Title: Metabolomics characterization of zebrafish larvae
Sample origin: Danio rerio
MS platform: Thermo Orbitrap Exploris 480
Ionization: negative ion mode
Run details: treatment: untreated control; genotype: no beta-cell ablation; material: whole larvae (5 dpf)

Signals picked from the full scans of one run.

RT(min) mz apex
5.54 333.094 7.3e4
5.55 264.074 2.4e5
5.55 495.147 2.0e5
5.55 192.053 1.7e5
5.55 457.134 1.2e5
5.55 253.083 8.4e4
5.55 553.152 7.1e4
5.55 344.118 6.6e4
5.58 281.051 2.1e5
5.58 263.041 7.7e4
5.58 91.029 6.9e4
5.60 286.127 8.1e4
5.60 273.059 7.1e4
5.62 822.548 3.7e5
5.62 326.111 2.3e5
5.62 300.092 6.7e4
5.62 238.066 6.4e4
5.62 190.044 5.7e4
5.64 88.004 4.6e5
5.67 471.149 6.2e5
5.67 304.067 3.0e5
5.67 236.099 2.1e5
5.67 838.560 1.9e5
5.67 469.134 1.7e5
5.67 91.031 1.1e5
5.67 218.068 9.7e4
5.67 253.050 7.7e4
5.67 236.175 7.5e4
5.67 334.056 5.7e4
5.68 236.091 3.9e5
5.68 120.032 3.1e5
5.68 824.544 3.1e5
5.68 736.492 1.3e5
5.68 307.067 9.9e4
5.68 318.082 7.2e4
5.71 797.544 7.2e4
5.72 164.058 2.8e5
5.72 348.092 1.3e5
5.72 252.074 1.1e5
5.72 421.110 8.7e4
5.72 236.050 8.5e4
5.72 410.134 7.2e4
5.72 234.048 6.3e4
5.72 162.032 5.5e4
5.76 163.039 1.2e5
5.76 737.496 6.6e4
5.77 173.047 6.0e5
5.77 187.042 4.2e5
5.77 172.958 4.1e5
5.77 300.193 1.3e5
5.77 747.566 1.3e5
5.77 423.138 1.0e5
5.77 293.151 8.7e4
5.77 172.044 8.4e4
5.77 297.244 7.1e4
5.77 218.963 6.8e4
5.77 342.050 6.4e4
5.77 279.233 6.1e4
5.77 282.252 5.4e4
5.78 152.029 1.7e5
5.78 256.095 1.6e5
5.78 397.116 1.5e5
5.78 388.112 1.2e5
5.78 194.906 9.3e4
5.78 325.092 6.7e4
5.78 196.994 5.9e4
5.80 95.025 2.6e5
5.82 209.080 5.3e5
5.82 746.513 1.1e5
5.83 95.025 3.0e5
5.83 208.077 7.1e4
5.85 116.929 4.2e5
5.85 172.958 3.8e5
5.85 104.025 3.5e5
5.85 159.028 3.4e5
5.85 232.925 1.4e5
5.85 184.019 1.4e5
5.85 141.020 8.7e4
5.87 159.034 9.5e4
5.87 96.020 6.5e4
5.87 125.097 5.5e4
5.90 198.019 9.2e4
5.90 140.010 7.8e4
5.91 88.004 3.9e5
5.91 303.130 7.9e4
5.95 91.031 5.5e4
5.98 91.031 6.9e4
5.98 746.579 6.0e4
5.98 870.576 5.9e4
5.99 79.030 5.1e5
5.99 95.025 2.7e5
5.99 236.043 2.6e5
5.99 782.582 9.0e4
5.99 194.906 6.7e4
5.99 720.497 6.3e4
6.00 330.047 6.6e4
6.06 172.958 6.1e5
6.06 135.031 5.9e5
6.06 251.059 4.4e5
6.06 232.925 3.2e5
6.06 134.047 1.5e5
6.06 114.031 1.3e5
6.06 218.963 1.3e5
6.06 196.994 1.2e5
6.06 310.902 1.0e5
6.06 248.060 1.0e5
6.06 370.869 9.6e4
6.06 399.129 9.5e4
6.06 97.004 9.1e4
6.06 225.024 8.8e4
6.06 292.891 8.7e4
6.06 154.947 8.5e4
6.06 144.049 8.4e4
6.06 265.100 7.6e4
6.06 97.030 7.2e4
6.06 158.034 6.9e4
6.06 313.239 6.9e4
6.06 232.979 6.6e4
6.06 208.935 5.7e4
6.07 144.036 3.9e5
6.07 330.047 2.1e5
6.07 220.084 1.9e5
6.07 304.066 1.8e5
6.07 278.089 1.4e5
6.07 218.068 8.9e4
6.07 193.035 8.1e4
6.07 235.060 7.3e4
6.07 222.077 6.1e4
6.07 201.027 6.0e4
6.11 109.986 1.4e5
6.11 182.997 8.7e4
6.12 186.013 1.2e5
6.13 274.112 2.7e5
6.13 214.996 1.5e5
6.13 241.030 6.6e4
6.13 243.124 6.0e4
6.14 238.996 4.5e5
6.14 99.009 3.3e5
6.14 253.012 2.8e5
6.14 271.023 1.6e5
6.14 280.031 5.9e4
6.14 256.988 5.6e4
6.15 850.560 6.1e5
6.15 762.508 6.0e5
6.15 139.985 2.5e5
6.15 864.576 2.2e5
6.15 231.088 1.0e5
6.15 255.009 9.7e4
6.15 221.039 7.7e4
6.15 840.530 6.3e4
6.15 224.056 5.7e4
6.15 330.084 5.5e4
6.16 222.100 2.0e5
6.16 231.124 8.3e4
6.16 874.579 7.3e4
6.16 292.086 7.0e4
6.16 876.576 6.7e4
6.16 266.015 5.5e4
6.18 229.156 5.7e5
6.18 79.030 5.4e5
6.18 158.082 4.5e5
6.18 296.100 3.2e5
6.18 104.025 2.9e5
6.18 176.039 2.5e5
6.18 254.991 1.6e5
6.18 210.044 1.3e5
6.18 237.044 1.1e5
6.18 359.125 1.1e5
6.18 741.902 8.9e4
6.18 180.041 5.7e4
6.19 135.042 7.3e4
6.19 144.923 5.6e4
6.19 209.104 5.6e4
6.20 168.060 5.4e5
6.20 326.074 4.7e5
6.20 264.107 4.0e5
6.20 537.234 3.4e5
6.20 539.250 2.7e5
6.20 201.088 2.3e5
6.20 212.050 1.8e5
6.20 321.109 1.5e5
6.20 229.108 1.5e5
6.20 873.576 1.2e5
6.20 211.109 9.4e4
6.20 291.126 9.2e4
6.20 410.130 9.0e4
6.20 263.104 8.2e4
6.20 453.176 7.4e4
6.20 200.093 6.7e4
6.20 381.153 6.1e4
6.21 318.029 6.4e5
6.21 205.035 4.2e5
6.21 226.124 4.0e5
6.21 88.040 3.8e5
6.21 215.997 3.5e5
6.21 200.986 3.3e5
6.21 221.067 2.6e5
6.21 212.023 2.6e5
6.21 281.099 2.4e5
6.21 364.118 2.1e5
6.21 446.238 2.1e5
6.21 146.082 2.0e5
6.21 404.138 1.9e5
6.21 219.101 1.9e5
6.21 457.268 1.8e5
6.21 302.996 1.7e5
6.21 328.056 1.7e5
6.21 266.104 1.6e5
6.21 230.135 1.4e5
6.21 627.375 1.4e5
6.21 353.162 1.4e5
6.21 266.070 1.1e5
6.21 788.523 9.8e4
6.21 392.120 9.0e4
6.21 153.099 8.6e4
6.21 316.121 8.6e4
6.21 225.120 8.3e4
6.21 436.146 8.3e4
6.21 328.151 8.2e4
6.21 799.559 7.5e4
6.21 404.120 7.5e4
6.21 339.166 7.4e4
6.21 92.048 7.4e4
6.21 316.081 7.3e4
6.21 322.077 6.5e4
6.22 341.037 4.9e5
6.22 152.996 3.6e5
6.22 167.079 3.5e5
6.22 565.200 3.5e5
6.22 284.125 2.8e5
6.22 150.994 2.6e5
6.22 75.009 2.4e5
6.22 237.055 2.4e5
6.22 236.035 2.1e5
6.22 244.100 2.0e5
6.22 295.140 1.8e5
6.22 207.087 1.8e5
6.22 251.113 1.7e5
6.22 231.099 1.6e5
6.22 316.043 1.6e5
6.22 379.172 1.5e5
6.22 180.082 1.5e5
6.22 300.040 1.4e5
6.22 385.070 1.3e5
6.22 300.106 8.4e4
6.22 375.131 6.2e4
6.22 287.143 6.0e4
6.22 414.165 5.4e4
6.22 189.052 5.3e4
6.23 85.029 4.5e5
6.23 328.045 4.3e5
6.23 216.999 3.7e5
6.23 287.125 3.6e5
6.23 403.162 3.6e5
6.23 95.025 3.4e5
6.23 163.061 3.3e5
6.23 119.035 3.3e5
6.23 154.044 3.2e5
6.23 693.186 3.0e5
6.23 187.072 2.8e5
6.23 278.070 2.7e5
6.23 305.018 2.6e5
6.23 169.081 2.6e5
6.23 385.572 2.4e5
6.23 342.060 2.3e5
6.23 156.006 2.2e5
6.23 362.084 2.1e5
6.23 242.187 1.9e5
6.23 282.085 1.7e5
6.23 214.029 1.6e5
6.23 130.051 1.6e5
6.23 290.034 1.5e5
6.23 215.056 1.4e5
6.23 314.056 1.2e5
6.23 159.041 1.2e5
6.23 260.096 1.2e5
6.23 492.110 1.2e5
6.23 538.116 1.1e5
6.23 170.991 1.1e5
6.23 171.066 1.1e5
6.23 144.030 1.1e5
6.23 250.023 1.0e5
6.23 414.077 9.7e4
6.23 319.101 9.6e4
6.23 414.137 9.2e4
6.23 154.062 8.8e4
6.23 276.091 8.3e4
6.23 288.098 8.1e4
6.23 162.893 7.5e4
6.23 403.088 7.0e4
6.23 149.046 6.8e4
6.23 625.359 5.6e4
6.23 147.066 5.5e4
6.23 747.520 5.5e4
6.24 305.045 6.4e5
6.24 183.029 6.2e5
6.24 369.178 5.8e5
6.24 102.020 4.1e5
6.24 116.035 3.8e5
6.24 75.009 3.5e5
6.24 171.030 3.3e5
6.24 168.981 3.1e5
6.24 96.020 2.9e5
6.24 529.128 2.9e5
6.24 198.034 2.8e5
6.24 159.030 2.5e5
6.24 147.030 2.5e5
6.24 293.081 2.4e5
6.24 144.006 2.4e5
6.24 481.247 2.3e5
6.24 137.036 2.2e5
6.24 216.018 2.1e5
6.24 154.966 2.1e5
6.24 209.012 2.1e5
6.24 446.015 2.0e5
6.24 202.074 1.8e5
6.24 174.077 1.8e5
6.24 77.016 1.7e5
6.24 316.069 1.7e5
6.24 176.056 1.5e5
6.24 144.067 1.3e5
6.24 865.579 1.3e5
6.24 370.120 1.2e5
6.24 494.255 9.7e4
6.24 169.014 9.3e4
6.24 185.082 8.9e4
6.24 74.025 8.7e4
6.24 298.093 8.4e4
6.24 142.051 8.3e4
6.24 302.136 8.2e4
6.24 175.061 8.0e4
6.24 251.041 7.3e4
6.24 161.009 7.2e4
6.24 480.239 7.1e4
6.24 418.137 7.0e4
6.24 160.893 7.0e4
6.24 702.258 6.6e4
6.24 320.099 6.6e4
6.24 314.136 6.1e4
6.24 185.022 5.5e4
6.25 215.104 4.4e5
6.25 111.009 4.0e5
6.25 538.202 3.8e5
6.25 387.053 3.7e5
6.25 179.056 3.7e5
6.25 117.019 3.4e5
6.25 165.005 3.0e5
6.25 211.001 3.0e5
6.25 265.075 2.9e5
6.25 300.193 2.6e5
6.25 365.071 2.1e5
6.25 178.026 2.0e5
6.25 482.254 2.0e5
6.25 163.025 1.7e5
6.25 391.139 1.7e5
6.25 455.131 1.5e5
6.25 153.086 1.4e5
6.25 340.224 1.3e5
6.25 588.143 1.3e5
6.25 446.097 1.3e5
6.25 242.078 1.2e5
6.25 103.004 1.2e5
6.25 141.020 1.2e5
6.25 166.013 1.0e5
6.25 250.019 9.3e4
6.25 261.109 9.0e4
6.25 147.019 8.9e4
6.25 158.939 7.5e4
6.25 96.960 7.5e4
6.25 340.143 6.8e4
6.25 149.068 6.3e4
6.25 125.024 6.3e4
6.25 389.056 6.2e4
6.25 441.272 5.7e4
6.25 220.029 5.4e4
6.27 373.078 4.5e5
6.27 217.083 4.2e5
6.27 225.088 1.5e5
6.27 134.036 1.4e5
6.27 199.073 1.4e5
6.27 544.128 1.4e5
6.27 259.013 1.2e5
6.27 192.052 1.1e5
6.27 414.235 1.0e5
6.27 762.943 1.0e5
6.27 190.054 1.0e5
6.27 171.041 9.8e4
6.27 265.120 9.7e4
6.27 748.929 9.1e4
6.27 314.209 8.7e4
6.27 775.951 7.9e4
6.27 467.231 7.5e4
6.27 334.054 7.3e4
6.27 157.026 6.4e4
6.27 306.040 6.2e4
6.27 112.015 5.8e4
6.28 76.040 3.6e5
6.28 343.123 3.5e5
6.28 199.038 3.0e5
6.28 297.090 2.6e5
